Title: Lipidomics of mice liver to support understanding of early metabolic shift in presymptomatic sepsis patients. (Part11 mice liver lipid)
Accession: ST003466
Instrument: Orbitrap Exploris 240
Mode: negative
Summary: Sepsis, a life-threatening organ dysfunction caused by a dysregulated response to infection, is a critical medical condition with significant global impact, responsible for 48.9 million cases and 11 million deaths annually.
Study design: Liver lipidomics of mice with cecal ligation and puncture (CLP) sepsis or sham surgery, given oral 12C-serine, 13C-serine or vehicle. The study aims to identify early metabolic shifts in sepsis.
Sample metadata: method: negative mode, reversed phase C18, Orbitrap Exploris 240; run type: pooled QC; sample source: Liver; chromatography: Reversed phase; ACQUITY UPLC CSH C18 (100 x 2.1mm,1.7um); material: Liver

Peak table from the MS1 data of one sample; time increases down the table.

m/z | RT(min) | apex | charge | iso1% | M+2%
803.558 | 8.66 | 1.7e5 | 1 | 65 | 25
864.543 | 8.66 | 1.5e5 | - | - | -
870.540 | 8.66 | 1.3e5 | 1 | 51 | -
816.516 | 8.66 | 1.2e5 | 1 | 58 | -
824.543 | 8.66 | 1.1e5 | 1 | 60 | -
1078.512 | 8.66 | 1.1e5 | 1 | 67 | 28
932.515 | 8.66 | 7.8e4 | 1 | 63 | -
962.466 | 8.67 | 8.5e4 | - | - | -
221.842 | 8.68 | 3.2e5 | - | - | -
205.840 | 8.68 | 2.4e5 | - | - | -
261.892 | 8.68 | 1.6e5 | - | - | -
308.908 | 8.68 | 9.9e4 | - | - | -
313.968 | 8.68 | 7.8e4 | - | - | -
832.512 | 8.70 | 2.1e5 | 1 | 51 | 24
894.482 | 8.70 | 1.3e5 | - | - | -
878.484 | 8.70 | 8.5e4 | - | - | -
341.049 | 8.72 | 4.3e5 | - | - | -
752.523 | 8.72 | 8.7e4 | 1 | 59 | -
830.572 | 8.72 | 7.9e4 | 1 | 40 | -
570.846 | 8.74 | 8.6e4 | - | - | -
207.837 | 8.75 | 2.4e5 | - | - | -
709.551 | 8.75 | 1.0e5 | - | - | -
274.960 | 8.75 | 8.7e4 | - | - | -
209.834 | 8.75 | 7.6e4 | - | - | -
906.583 | 8.76 | 4.4e5 | 1 | 54 | 15
310.931 | 8.76 | 1.5e5 | - | - | -
896.548 | 8.76 | 9.7e4 | - | - | -
372.901 | 8.77 | 1.6e5 | - | - | -
974.569 | 8.77 | 1.3e5 | 1 | 62 | -
968.553 | 8.78 | 2.4e5 | 1 | 54 | 18
902.602 | 8.78 | 1.4e5 | 1 | 53 | -
1036.541 | 8.78 | 1.4e5 | 1 | 59 | 24
848.580 | 8.78 | 1.1e5 | 1 | 57 | -
1104.528 | 8.78 | 8.1e4 | 1 | 50 | -
508.876 | 8.79 | 1.1e5 | - | - | -
248.900 | 8.79 | 9.4e4 | - | - | -
890.558 | 8.79 | 8.8e4 | - | - | -
767.538 | 8.79 | 8.4e4 | 1 | 36 | -
884.562 | 8.79 | 7.7e4 | 1 | 55 | -
440.888 | 8.80 | 1.9e5 | - | - | -
